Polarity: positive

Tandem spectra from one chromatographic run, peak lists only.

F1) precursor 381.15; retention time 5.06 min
mass_to_charge = [381.1527, 363.1823, 363.1440, 345.1699, 345.1328, 335.1475, 327.1237, 317.1744, 317.1379, 303.1230, 299.1632, 299.1271, 289.1426, 281.1530, 271.1326, 257.1174, 253.1224, 243.1376, 229.1219, 225.1280, 215.1066, 211.1123, 187.1118, 185.1320, 183.1165, 175.1112, 171.1166, 163.0752, 161.0957, 159.1169, 157.1010, 145.1012, 119.0853, 109.0649, 105.0697, 95.0490]
h = [928, 364, 901, 392, 732, 585, 310, 322, 999, 296, 392, 669, 476, 302, 653, 396, 278, 323, 500, 321, 299, 325, 310, 291, 306, 276, 313, 303, 276, 300, 333, 329, 349, 336, 358, 289]

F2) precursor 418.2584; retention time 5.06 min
mass_to_charge = [418.2588, 400.2495, 383.1702, 383.1338, 374.2684, 365.1609, 365.1187, 358.2368, 347.1483, 337.1648, 337.1274, 319.1537, 319.1171, 301.1428, 298.2155, 291.1219, 270.2210, 249.1119, 215.1667, 214.1588, 212.1431, 200.1430, 197.1172, 189.0905, 187.1351, 186.1277, 172.1113, 158.0967, 146.0963, 144.0806, 133.1008, 123.0799, 120.0804, 109.0644, 107.0851, 95.0487]
h = [999, 17, 11, 13, 11, 13, 9, 19, 10, 11, 15, 11, 8, 8, 19, 6, 39, 6, 235, 136, 61, 119, 9, 6, 14, 11, 9, 9, 26, 53, 6, 6, 7, 6, 7, 7]

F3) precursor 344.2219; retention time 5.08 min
mass_to_charge = [344.2218, 327.1428, 316.2261, 309.1324, 300.2314, 291.1220, 282.2208, 281.1378, 272.2003, 263.1273, 258.1842, 256.2055, 254.1899, 245.1162, 230.1903, 229.1822, 214.1587, 202.1587, 190.1586, 189.1512, 187.1351, 177.1510, 176.1431, 164.1433, 162.1275, 161.1201, 150.1276, 149.1198, 148.1116, 137.0959, 136.1120, 135.1039, 93.0698]
h = [999, 6, 6, 13, 456, 9, 37, 7, 15, 8, 6, 21, 14, 6, 6, 30, 21, 173, 14, 5, 8, 185, 42, 27, 60, 7, 10, 6, 6, 21, 5, 6, 8]

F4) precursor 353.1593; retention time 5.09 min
mass_to_charge = [353.1581, 336.1482, 335.1492, 317.1379, 307.1536, 299.1270, 289.1429, 289.1071, 275.1274, 271.1325, 261.1490, 247.1320, 243.1374, 233.1162, 229.1220, 215.1071, 203.1059, 201.1272, 201.0908, 189.0909, 187.1118, 183.1166, 177.0911, 175.1117, 173.0960, 171.1165, 161.0960, 159.1168, 157.1013, 145.1011, 135.0805, 133.1011, 121.0647, 119.0853, 93.0698, 83.0492]
h = [999, 241, 839, 734, 519, 345, 835, 265, 352, 580, 233, 351, 526, 244, 457, 331, 221, 298, 224, 234, 314, 248, 224, 256, 280, 253, 318, 281, 240, 267, 240, 242, 223, 287, 229, 223]

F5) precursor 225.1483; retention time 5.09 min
mass_to_charge = [225.1479, 207.1378, 207.1012, 189.1270, 183.1377, 179.1064, 167.1064, 165.1273, 165.0909, 161.1321, 161.0959, 155.1064, 151.0752, 149.0959, 147.1167, 147.0802, 139.1115, 137.0960, 133.1010, 125.0959, 123.1167, 123.0804, 121.1011, 119.0854, 109.1011, 109.0647, 107.0854, 105.0698, 99.0439, 97.0647, 95.0854, 93.0698, 85.0284, 83.0856, 83.0492, 81.0699]
h = [289, 959, 60, 37, 89, 75, 135, 55, 64, 28, 58, 65, 122, 115, 42, 32, 52, 64, 40, 87, 624, 121, 115, 59, 60, 82, 151, 36, 214, 33, 66, 44, 999, 31, 36, 64]

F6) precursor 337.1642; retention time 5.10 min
mass_to_charge = [337.1645, 319.1544, 319.1171, 301.1429, 291.1588, 291.1226, 273.1480, 273.1125, 259.1318, 255.1379, 245.1533, 245.1168, 231.1371, 231.1020, 227.1424, 227.1067, 217.1211, 217.0853, 215.1071, 213.1269, 203.1059, 201.1268, 199.1115, 189.0905, 187.1113, 185.1324, 185.0962, 175.0749, 173.0957, 171.1167, 161.0958, 159.1167, 157.1010, 147.0805, 145.1011, 109.0648]
h = [999, 674, 412, 611, 314, 351, 573, 344, 258, 360, 271, 246, 277, 238, 252, 254, 244, 232, 200, 281, 255, 211, 305, 261, 259, 211, 228, 205, 351, 254, 219, 282, 277, 207, 254, 211]

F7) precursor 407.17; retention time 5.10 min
mass_to_charge = [407.1696, 389.1600, 371.1923, 371.1479, 361.1654, 353.1360, 343.1541, 343.1168, 329.1381, 325.1427, 315.1582, 307.1310, 301.1426, 297.1479, 287.1274, 283.1326, 281.1530, 279.1386, 269.1493, 269.1172, 255.1378, 241.1213, 237.1284, 195.1174, 187.1117, 177.0913, 173.0953, 161.0962, 157.1012, 133.1011, 121.0646, 119.0855, 109.0647, 107.0852, 95.0490, 83.0491]
h = [999, 489, 196, 440, 232, 229, 532, 160, 216, 388, 189, 180, 208, 299, 163, 235, 168, 196, 169, 225, 207, 209, 164, 167, 182, 163, 197, 161, 207, 185, 160, 183, 207, 175, 213, 161]

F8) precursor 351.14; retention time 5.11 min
mass_to_charge = [351.1431, 333.1705, 333.1328, 315.1588, 315.1220, 305.1380, 287.1638, 287.1273, 273.1122, 269.1531, 269.1170, 259.1322, 245.1527, 245.1162, 243.1374, 241.1583, 241.1218, 227.1064, 217.1220, 213.1273, 203.1060, 199.1115, 189.0908, 187.1116, 185.0956, 175.1118, 173.0957, 171.1169, 161.0962, 159.1166, 157.1011, 147.0804, 145.1008, 135.0800, 119.0853, 109.0647]
h = [999, 408, 593, 366, 384, 409, 305, 564, 201, 256, 337, 308, 162, 262, 212, 174, 329, 266, 257, 191, 185, 255, 176, 165, 177, 187, 189, 233, 198, 240, 209, 185, 210, 167, 180, 192]

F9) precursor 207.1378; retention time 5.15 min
mass_to_charge = [207.1373, 189.1270, 189.0898, 189.0541, 179.1061, 171.1165, 165.1269, 165.0903, 161.1324, 161.0959, 161.0593, 151.0753, 149.0958, 147.1168, 147.0803, 145.1009, 143.0855, 137.0957, 133.1010, 133.0650, 131.0854, 123.1167, 123.0804, 121.1010, 121.0647, 119.0855, 109.1011, 109.0646, 107.0854, 105.0697, 95.0854, 93.0700, 91.0542, 85.0284, 81.0700, 79.0545]
h = [404, 72, 48, 29, 27, 17, 27, 27, 41, 77, 22, 63, 51, 48, 53, 19, 22, 15, 56, 19, 16, 408, 48, 27, 14, 68, 22, 32, 42, 54, 28, 19, 20, 999, 38, 14]

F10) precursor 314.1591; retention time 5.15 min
mass_to_charge = [297.1325, 279.1577, 279.1226, 261.1461, 261.1118, 251.1276, 243.1015, 237.1114, 237.0755, 233.1171, 219.1015, 217.1225, 215.1067, 205.1220, 191.1065, 189.1271, 187.1116, 177.0907, 177.0548, 175.0753, 173.1322, 173.0958, 161.1329, 159.1165, 155.1065, 151.0754, 149.0598, 147.1166, 145.1010, 137.0597, 135.0437, 131.0854, 123.0803, 119.0853, 105.0698, 83.0492]
h = [999, 119, 805, 65, 857, 225, 71, 50, 193, 339, 165, 92, 330, 108, 117, 118, 204, 63, 64, 49, 48, 93, 48, 78, 56, 120, 102, 77, 53, 58, 58, 79, 85, 52, 69, 85]

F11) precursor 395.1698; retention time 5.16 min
mass_to_charge = [395.1668, 378.1589, 377.1593, 359.1487, 349.1650, 341.1380, 335.1489, 331.1536, 317.1383, 313.1425, 303.1589, 299.1270, 295.1322, 289.1436, 285.1482, 271.1327, 267.1376, 257.1528, 257.1168, 245.1164, 243.1383, 239.1425, 229.1218, 215.1061, 197.1324, 189.0911, 187.1122, 173.0961, 171.1166, 161.0959, 145.1011, 135.0800, 123.0803, 119.0854, 109.0648, 105.0697]
h = [866, 306, 999, 851, 421, 391, 278, 938, 375, 727, 289, 307, 289, 272, 555, 410, 317, 281, 320, 257, 400, 255, 334, 322, 322, 272, 285, 299, 286, 335, 277, 298, 263, 310, 295, 259]

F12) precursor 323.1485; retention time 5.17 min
mass_to_charge = [323.1486, 305.1748, 305.1385, 287.1635, 287.1273, 277.1432, 259.1327, 259.0966, 245.1154, 241.1220, 231.1372, 231.1015, 217.1216, 213.1271, 203.1065, 199.1112, 189.1270, 189.0904, 187.1116, 185.1319, 175.1118, 173.1324, 173.0959, 171.1167, 163.0750, 161.0960, 159.1166, 157.1009, 147.1167, 145.1008, 135.0802, 133.1011, 119.0855, 109.0646, 107.0854, 83.0491]
h = [999, 360, 554, 235, 400, 361, 570, 186, 221, 279, 358, 253, 329, 273, 296, 266, 226, 251, 247, 205, 237, 210, 192, 289, 198, 256, 256, 288, 186, 206, 204, 203, 235, 218, 194, 188]

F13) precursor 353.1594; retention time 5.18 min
mass_to_charge = [353.1584, 336.1478, 335.1487, 335.1109, 317.1380, 307.1540, 299.1271, 289.1429, 289.1077, 275.1276, 271.1324, 261.1474, 261.1117, 257.1173, 247.1326, 245.1530, 243.1374, 229.1218, 215.1066, 201.1273, 191.1066, 189.0907, 187.1113, 177.0906, 173.0960, 171.1168, 161.0956, 159.1165, 157.1010, 145.1009, 135.0805, 133.1007, 119.0854, 109.0647, 107.0853, 95.0490]
h = [959, 431, 999, 332, 940, 514, 338, 969, 302, 364, 667, 375, 307, 294, 328, 315, 662, 572, 460, 480, 347, 292, 345, 309, 417, 328, 371, 370, 312, 330, 310, 296, 383, 329, 351, 296]

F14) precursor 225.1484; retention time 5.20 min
mass_to_charge = [225.1479, 207.1376, 207.1019, 189.1273, 189.0909, 183.1378, 179.1064, 167.1065, 165.1272, 165.0910, 161.1324, 161.0959, 151.0753, 149.0960, 147.1167, 147.0803, 137.0961, 133.1010, 125.0960, 123.1167, 123.0803, 121.1010, 119.0854, 109.1010, 109.0647, 107.0854, 105.0698, 99.0439, 97.0647, 95.0854, 95.0490, 93.0697, 85.0284, 83.0854, 83.0492, 81.0700]
h = [326, 529, 159, 137, 78, 395, 304, 408, 175, 152, 92, 170, 133, 259, 133, 96, 166, 115, 142, 313, 284, 225, 167, 93, 346, 436, 122, 999, 70, 116, 73, 84, 290, 70, 70, 87]

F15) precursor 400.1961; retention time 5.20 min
mass_to_charge = [400.2000, 383.1700, 383.1321, 382.1832, 365.1596, 365.1216, 351.1438, 347.1856, 347.1488, 347.1115, 337.1644, 337.1270, 329.1744, 329.1378, 319.1537, 319.1172, 305.1379, 303.1594, 301.1430, 291.1582, 291.1223, 283.1327, 277.1432, 273.1484, 273.1124, 259.1327, 255.1380, 245.1534, 245.1174, 241.1227, 231.1371, 203.1063, 191.1062, 173.0956, 171.1162, 161.0964]
h = [417, 345, 244, 136, 999, 327, 145, 144, 835, 208, 404, 272, 133, 359, 700, 264, 249, 137, 531, 176, 139, 190, 144, 314, 187, 216, 248, 134, 149, 153, 137, 147, 147, 135, 152, 137]

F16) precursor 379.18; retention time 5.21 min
mass_to_charge = [379.1754, 361.1654, 361.1270, 343.1545, 343.1175, 333.1702, 333.1320, 325.1432, 315.1587, 315.1221, 297.1481, 287.1635, 287.1274, 279.1370, 269.1532, 269.1172, 255.1375, 243.1378, 241.1219, 229.1221, 227.1064, 223.1129, 215.1062, 213.1278, 211.1114, 199.1118, 187.1114, 173.0956, 171.1171, 159.0803, 157.1015, 145.1011, 135.0801, 119.0853, 109.0648, 107.0855]
h = [999, 616, 402, 530, 219, 260, 295, 295, 618, 374, 367, 202, 286, 183, 363, 242, 283, 182, 218, 188, 236, 182, 243, 243, 177, 210, 193, 191, 251, 194, 226, 214, 203, 188, 207, 192]

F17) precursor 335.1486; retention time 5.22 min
mass_to_charge = [335.1487, 317.1751, 317.1388, 317.0993, 299.1633, 299.1276, 289.1434, 275.1294, 273.1487, 271.1683, 271.1328, 257.1161, 253.1214, 243.1373, 229.1217, 225.1272, 215.1060, 211.1117, 201.1266, 201.0910, 199.1115, 197.1328, 189.0906, 187.1112, 185.0958, 183.1165, 173.0957, 171.1165, 161.0958, 159.1168, 159.0807, 157.1011, 145.1008, 135.0804, 119.0855, 109.0648]
h = [999, 270, 643, 176, 211, 287, 476, 173, 157, 178, 594, 168, 188, 360, 293, 246, 184, 173, 192, 165, 171, 152, 152, 207, 172, 236, 196, 200, 190, 228, 186, 267, 185, 162, 187, 231]

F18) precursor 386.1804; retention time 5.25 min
mass_to_charge = [369.1533, 351.1808, 351.1437, 337.1273, 333.1698, 333.1327, 323.1487, 315.1586, 315.1220, 309.1330, 305.1737, 305.1379, 291.1225, 287.1633, 287.1272, 277.1431, 273.1123, 269.1178, 263.1277, 261.1485, 259.1676, 259.1327, 245.1164, 243.1379, 241.1223, 231.1382, 227.1065, 217.1225, 203.1068, 187.1113, 161.0958, 151.0755, 149.0958, 123.0803, 119.0853, 109.0648]
h = [515, 224, 999, 150, 286, 705, 459, 241, 219, 138, 168, 695, 207, 188, 441, 245, 146, 138, 163, 122, 114, 344, 205, 117, 199, 163, 121, 177, 141, 114, 125, 159, 119, 114, 122, 119]

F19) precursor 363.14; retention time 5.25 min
mass_to_charge = [363.1425, 345.1727, 345.1335, 327.1609, 327.1223, 317.1756, 317.1379, 299.1643, 299.1275, 281.1504, 281.1168, 271.1691, 271.1328, 257.1168, 255.1384, 253.1584, 253.1224, 245.1731, 243.1371, 239.1432, 239.1055, 229.1207, 225.1272, 213.1267, 211.1108, 203.1067, 197.1326, 187.1116, 183.1166, 171.1165, 161.0963, 159.0802, 157.1011, 135.0802, 119.0854, 107.0853]
h = [999, 565, 440, 373, 221, 196, 365, 336, 420, 217, 195, 186, 287, 218, 187, 177, 201, 285, 202, 187, 195, 248, 232, 199, 213, 182, 199, 195, 207, 181, 177, 178, 230, 178, 184, 179]

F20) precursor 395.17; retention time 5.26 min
mass_to_charge = [395.1670, 378.1585, 377.1588, 359.1485, 349.1657, 341.1378, 335.1494, 331.1537, 317.1382, 313.1423, 303.1586, 289.1427, 285.1479, 271.1326, 267.1375, 257.1534, 257.1154, 243.1373, 239.1428, 229.1222, 227.1066, 215.1062, 213.1270, 197.1327, 189.0907, 187.1111, 183.1163, 173.0963, 171.1171, 163.0750, 161.0956, 157.1012, 145.1008, 109.0647, 107.0855, 95.0489]
h = [999, 270, 763, 892, 507, 383, 306, 953, 345, 931, 367, 320, 649, 427, 346, 298, 264, 431, 293, 300, 275, 316, 272, 348, 263, 349, 302, 258, 368, 267, 330, 295, 320, 342, 268, 319]

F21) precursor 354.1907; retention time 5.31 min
mass_to_charge = [354.1943, 337.1635, 337.1271, 336.1822, 336.1456, 319.1533, 319.1167, 318.1377, 301.1428, 301.1066, 291.1585, 291.1222, 290.1440, 283.1324, 277.1431, 275.1637, 273.1481, 273.1118, 259.1324, 257.1541, 255.1378, 245.1542, 245.1167, 241.1217, 231.1375, 227.1423, 227.1069, 215.1068, 213.1272, 191.1065, 187.1120, 175.1115, 173.0961, 159.1167, 159.0801, 123.0799]
h = [187, 999, 218, 91, 129, 578, 222, 85, 377, 80, 179, 185, 90, 131, 113, 179, 272, 143, 163, 84, 184, 84, 84, 94, 118, 88, 76, 73, 103, 76, 78, 149, 157, 82, 77, 83]

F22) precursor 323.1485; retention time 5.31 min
mass_to_charge = [323.1483, 305.1744, 305.1382, 291.1324, 287.1634, 287.1273, 277.1432, 259.1326, 245.1158, 241.1221, 231.1376, 231.1011, 217.1221, 213.1277, 203.1065, 199.1116, 189.1273, 189.0906, 187.1114, 175.1115, 173.1320, 173.0960, 171.1165, 161.0961, 159.1167, 159.0802, 157.1012, 145.1011, 135.0800, 133.1010, 131.0856, 119.0854, 109.0648, 107.0854, 105.0698, 93.0698]
h = [999, 354, 636, 171, 251, 399, 390, 582, 224, 287, 291, 180, 315, 236, 257, 232, 214, 189, 225, 224, 179, 231, 266, 196, 261, 178, 248, 222, 174, 198, 168, 193, 174, 206, 181, 169]

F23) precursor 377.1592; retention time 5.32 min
mass_to_charge = [361.1650, 361.1269, 343.1544, 333.1698, 333.1326, 325.1429, 315.1589, 315.1223, 301.1432, 297.1478, 297.1118, 287.1642, 287.1276, 273.1471, 269.1529, 269.1167, 255.1375, 241.1221, 227.1428, 227.1071, 215.1066, 213.1270, 199.1117, 187.1117, 183.1163, 173.0961, 171.1165, 169.1009, 161.0956, 159.1168, 157.1015, 147.0802, 145.1011, 119.0853, 109.0649, 107.0854]
h = [999, 482, 659, 557, 361, 322, 799, 526, 322, 589, 272, 325, 369, 324, 452, 300, 393, 367, 333, 298, 290, 331, 289, 296, 270, 319, 316, 255, 269, 253, 326, 253, 261, 299, 332, 268]

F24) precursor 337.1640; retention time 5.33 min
mass_to_charge = [337.1641, 319.1545, 319.1209, 301.1429, 291.1592, 291.1228, 277.1435, 273.1482, 273.1128, 259.1331, 259.1057, 255.1379, 245.1530, 245.1162, 231.1370, 231.0998, 227.1426, 217.1221, 215.1062, 213.1271, 203.1061, 189.0906, 187.1115, 185.1319, 185.0959, 175.1114, 173.0962, 171.1166, 161.0959, 159.1166, 157.1012, 145.1010, 133.1010, 121.1011, 119.0852, 109.0647]
h = [999, 676, 408, 679, 380, 349, 236, 692, 325, 310, 321, 427, 326, 294, 315, 257, 253, 263, 221, 271, 237, 225, 235, 244, 228, 259, 259, 290, 254, 312, 347, 280, 246, 222, 258, 250]

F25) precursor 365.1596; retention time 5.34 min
mass_to_charge = [365.1586, 347.1495, 329.1748, 329.1378, 319.1539, 305.1382, 301.1431, 287.1276, 283.1692, 283.1329, 273.1481, 259.1324, 257.1531, 255.1379, 241.1218, 227.1429, 227.1070, 217.1225, 215.1068, 213.1270, 203.1062, 199.1112, 189.0909, 187.1117, 185.1319, 173.0957, 171.1168, 161.0957, 157.1013, 147.0800, 145.1007, 135.0803, 119.0856, 109.0649, 107.0854, 105.0698]
h = [999, 653, 279, 521, 477, 193, 631, 228, 198, 420, 305, 283, 180, 474, 279, 229, 180, 181, 176, 242, 194, 238, 191, 210, 202, 194, 215, 184, 244, 184, 173, 334, 175, 196, 247, 173]

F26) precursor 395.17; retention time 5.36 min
mass_to_charge = [395.1664, 377.1589, 359.1858, 359.1492, 349.1643, 341.1375, 331.1535, 317.1383, 313.1427, 303.1584, 289.1435, 285.1482, 271.1322, 267.1378, 257.1534, 243.1382, 229.1216, 225.1273, 215.1068, 199.1115, 197.1325, 187.1111, 185.1321, 177.0907, 173.0961, 171.1167, 163.0752, 157.1012, 145.1013, 133.1010, 123.0805, 119.0854, 109.0648, 107.0856, 95.0492, 83.0493]
h = [887, 999, 277, 792, 454, 295, 824, 426, 756, 359, 293, 464, 362, 424, 283, 408, 309, 352, 296, 307, 280, 284, 273, 350, 289, 301, 277, 269, 278, 270, 278, 390, 412, 293, 269, 277]

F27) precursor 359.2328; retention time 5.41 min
mass_to_charge = [359.2329, 342.2069, 341.2194, 251.1395, 233.1289, 205.1335, 196.1331, 188.1065, 178.1225, 176.1066, 174.0907, 164.1069, 161.0960, 160.1120, 149.0960, 146.0963, 145.1011, 143.0855, 137.0964, 135.0803, 133.1011, 131.0857, 125.0707, 122.0963, 121.1011, 119.0855, 109.1011, 107.0854, 105.0698, 97.0395, 96.0806, 95.0854, 93.0697, 91.0541, 85.0396, 81.0699]
h = [999, 38, 43, 54, 43, 684, 97, 55, 77, 130, 39, 164, 211, 65, 266, 90, 29, 45, 41, 169, 202, 39, 56, 139, 71, 47, 45, 160, 84, 51, 40, 73, 71, 53, 92, 43]

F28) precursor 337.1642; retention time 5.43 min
mass_to_charge = [337.1639, 319.1540, 319.1171, 301.1430, 291.1590, 291.1226, 277.1435, 273.1483, 273.1128, 259.1327, 255.1376, 245.1537, 245.1166, 231.1374, 227.1425, 217.1225, 213.1277, 203.1064, 201.1270, 187.1117, 185.1323, 185.0958, 175.1117, 173.0961, 171.1169, 161.0961, 159.1168, 157.1009, 147.0802, 145.1010, 133.1010, 119.0854, 109.0648, 107.0854, 105.0698, 83.0491]
h = [999, 751, 247, 548, 332, 261, 208, 506, 243, 271, 342, 240, 271, 313, 236, 242, 308, 210, 192, 219, 216, 195, 233, 203, 252, 218, 232, 254, 201, 217, 209, 214, 217, 193, 198, 211]

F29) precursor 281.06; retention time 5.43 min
mass_to_charge = [266.0231, 264.1588, 263.1274, 245.1166, 235.1324, 222.1490, 221.9913, 221.1160, 217.1224, 203.1062, 199.1115, 197.0805, 189.1273, 189.0911, 179.0702, 175.1116, 171.1165, 161.0960, 157.1008, 151.0756, 149.0963, 147.1169, 147.0803, 145.1011, 143.0730, 135.0802, 133.1013, 123.0802, 121.1013, 119.0854, 109.0647, 107.0854, 105.0698, 95.0490, 93.0699, 83.0493]
h = [49, 21, 73, 36, 59, 29, 999, 25, 74, 30, 21, 38, 28, 19, 49, 36, 20, 28, 19, 27, 18, 23, 21, 18, 123, 20, 22, 23, 17, 24, 21, 18, 21, 18, 18, 21]

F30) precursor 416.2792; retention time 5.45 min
mass_to_charge = [416.2808, 399.1638, 398.2688, 381.1526, 380.2593, 363.1836, 363.1410, 353.1608, 345.1328, 339.1443, 335.1492, 321.1340, 317.1386, 307.1541, 303.1234, 289.1440, 274.2160, 271.1335, 259.1319, 218.1897, 191.1666, 190.1588, 188.1436, 178.1589, 177.1510, 171.1161, 162.1275, 161.0960, 145.1009, 138.1277, 133.1010, 119.0853, 109.1012, 107.0855, 97.0649, 93.0698]
h = [999, 17, 347, 56, 36, 19, 49, 28, 23, 18, 45, 25, 31, 17, 19, 17, 197, 17, 17, 20, 17, 174, 35, 33, 39, 17, 34, 17, 18, 41, 17, 21, 24, 21, 16, 21]

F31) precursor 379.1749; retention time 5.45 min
mass_to_charge = [379.1751, 361.1651, 361.1269, 343.1535, 343.1167, 333.1686, 333.1338, 325.1428, 319.1544, 315.1586, 315.1218, 301.1429, 297.1479, 287.1638, 287.1314, 273.1482, 269.1523, 269.1203, 255.1371, 241.1223, 229.1220, 227.1062, 225.1269, 217.1219, 215.1064, 213.1271, 199.1111, 187.1118, 173.0963, 171.1166, 161.0958, 159.1168, 157.1011, 147.0804, 119.0853, 107.0855]
h = [999, 660, 293, 539, 196, 283, 185, 201, 181, 588, 273, 219, 437, 178, 187, 225, 300, 187, 285, 264, 180, 197, 183, 190, 197, 212, 203, 200, 263, 194, 206, 206, 219, 210, 183, 179]

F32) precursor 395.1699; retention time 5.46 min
mass_to_charge = [395.1667, 378.1589, 377.1587, 360.1499, 359.1863, 359.1486, 349.1641, 341.1378, 331.1535, 317.1379, 313.1427, 303.1587, 295.1325, 289.1435, 285.1481, 271.1325, 267.1377, 257.1532, 243.1378, 239.1430, 225.1270, 215.1064, 203.1061, 201.0917, 183.1168, 177.0909, 173.0957, 161.0961, 157.1014, 149.0959, 147.0804, 145.1011, 119.0854, 109.0647, 107.0856, 105.0700]
h = [999, 262, 898, 286, 272, 757, 477, 414, 835, 270, 678, 328, 291, 268, 574, 369, 365, 267, 313, 282, 281, 275, 271, 287, 280, 271, 307, 277, 283, 263, 300, 311, 287, 357, 312, 294]

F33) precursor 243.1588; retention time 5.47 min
mass_to_charge = [225.1483, 215.1050, 208.1041, 207.1375, 207.1013, 197.1329, 197.1169, 190.0944, 183.1012, 180.1100, 179.1064, 167.1070, 165.0911, 161.0961, 155.1065, 149.0960, 147.1166, 141.0910, 137.0961, 125.0959, 123.1168, 123.0803, 121.1010, 119.0854, 113.0960, 111.0804, 109.1012, 109.0647, 107.0855, 105.0698, 101.0054, 99.0441, 97.0647, 95.0855, 93.0698, 81.0700]
h = [85, 47, 66, 133, 57, 54, 97, 68, 49, 86, 96, 57, 72, 55, 999, 175, 73, 84, 122, 105, 61, 316, 129, 75, 485, 63, 61, 58, 167, 62, 78, 49, 301, 157, 59, 51]

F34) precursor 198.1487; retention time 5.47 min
mass_to_charge = [198.1485, 180.1382, 180.1114, 170.1540, 168.0809, 152.1433, 152.1071, 139.1118, 138.0907, 137.0965, 137.0839, 135.1172, 134.1049, 124.0764, 121.1017, 110.0965, 110.0606, 109.1010, 107.0856, 96.0814, 95.0854, 95.0494, 93.0704, 83.0857, 81.0700, 79.0550]
h = [999, 640, 17, 24, 7, 191, 9, 13, 29, 27, 9, 10, 7, 8, 9, 53, 9, 38, 12, 7, 14, 7, 10, 14, 14, 8]

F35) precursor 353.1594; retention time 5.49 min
mass_to_charge = [353.1582, 336.1493, 335.1842, 335.1487, 317.1745, 317.1381, 307.1543, 299.1273, 289.1429, 275.1277, 271.1327, 261.1483, 247.1320, 243.1379, 229.1223, 215.1063, 211.1120, 203.1061, 201.1274, 191.1059, 189.0906, 187.1119, 175.1116, 173.1324, 173.0958, 171.1164, 161.0961, 159.1169, 159.0806, 157.1010, 145.1012, 133.1011, 123.0802, 119.0855, 107.0854, 95.0492]
h = [999, 307, 296, 959, 361, 946, 523, 386, 995, 443, 713, 403, 391, 587, 584, 311, 308, 294, 342, 285, 366, 392, 297, 280, 405, 354, 412, 341, 334, 401, 343, 314, 282, 357, 318, 316]

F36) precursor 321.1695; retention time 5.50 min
mass_to_charge = [321.1708, 303.1592, 303.1245, 285.1480, 285.1124, 275.1640, 275.1287, 261.1469, 257.1534, 257.1177, 243.1369, 229.1220, 215.1429, 215.1069, 213.1270, 201.1271, 199.1118, 197.1324, 187.1116, 185.1322, 175.1112, 173.1327, 173.0961, 171.1166, 161.0961, 159.1167, 159.0803, 157.1009, 147.0801, 145.1012, 133.1012, 121.1010, 119.0856, 107.0855, 105.0699, 93.0700]
h = [999, 901, 536, 561, 242, 396, 442, 282, 684, 389, 378, 384, 343, 361, 233, 332, 229, 241, 343, 230, 246, 226, 338, 313, 252, 339, 286, 380, 228, 305, 243, 295, 295, 243, 247, 239]

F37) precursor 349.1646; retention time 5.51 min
mass_to_charge = [349.1656, 331.1920, 331.1544, 331.1175, 313.1794, 313.1429, 303.1588, 303.1227, 285.1481, 271.1328, 267.1376, 257.1530, 257.1166, 243.1377, 239.1426, 229.1220, 225.1268, 215.1068, 213.1277, 211.1119, 199.1113, 197.1322, 183.1171, 173.0959, 171.1168, 161.0958, 159.1164, 147.0801, 145.1013, 143.0856, 133.1010, 119.0853, 109.0648, 107.0856, 105.0699, 93.0699]
h = [999, 175, 660, 235, 203, 436, 486, 227, 547, 213, 335, 300, 234, 295, 236, 250, 223, 195, 167, 187, 170, 219, 189, 200, 278, 189, 180, 168, 198, 191, 171, 193, 206, 184, 171, 171]

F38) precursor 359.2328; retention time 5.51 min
mass_to_charge = [359.2332, 341.2222, 313.1430, 251.1392, 233.1289, 205.1335, 196.1332, 188.1066, 178.1224, 176.1068, 174.0909, 164.1069, 162.0909, 161.0959, 160.1118, 149.0960, 146.0961, 143.0853, 137.0963, 136.1119, 135.0803, 133.1010, 131.0854, 125.0707, 122.0963, 121.1010, 119.0854, 109.1012, 107.0854, 105.0698, 97.0396, 96.0806, 95.0855, 93.0699, 91.0541, 85.0397]
h = [999, 35, 32, 57, 41, 695, 115, 52, 84, 134, 42, 184, 32, 209, 74, 268, 76, 49, 38, 34, 165, 189, 36, 48, 139, 66, 53, 34, 146, 68, 52, 33, 38, 78, 57, 86]

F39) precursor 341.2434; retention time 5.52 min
mass_to_charge = [324.1520, 323.2319, 323.1483, 306.1399, 305.2218, 305.1376, 287.1270, 277.1429, 259.1319, 241.1226, 231.1379, 217.1221, 203.1065, 189.1264, 175.1120, 171.1490, 171.1176, 170.1173, 165.0913, 161.0961, 159.1170, 154.1225, 145.1012, 137.0960, 137.0596, 135.0804, 133.1012, 125.0959, 123.0804, 121.1010, 119.0853, 109.1011, 109.0648, 107.0855, 95.0853, 95.0489]
h = [78, 100, 92, 61, 80, 88, 52, 110, 91, 46, 77, 71, 54, 48, 50, 671, 49, 54, 49, 60, 55, 999, 54, 47, 46, 70, 54, 51, 56, 47, 63, 115, 60, 59, 45, 53]

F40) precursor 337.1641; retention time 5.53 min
mass_to_charge = [337.1635, 319.1538, 319.1172, 301.1430, 291.1589, 291.1224, 283.1324, 277.1433, 273.1482, 273.1132, 259.1332, 255.1378, 245.1531, 245.1162, 241.1223, 231.1373, 227.1424, 217.1221, 213.1273, 193.0854, 189.0912, 187.1114, 185.1323, 175.1117, 173.0961, 171.1167, 161.0961, 159.1169, 159.0803, 157.1009, 147.0803, 145.1011, 133.1009, 119.0855, 107.0855, 105.0697]
h = [827, 999, 254, 546, 356, 233, 223, 215, 628, 217, 269, 337, 264, 211, 228, 322, 214, 220, 286, 194, 196, 240, 255, 246, 260, 268, 259, 239, 202, 241, 262, 259, 199, 209, 202, 205]
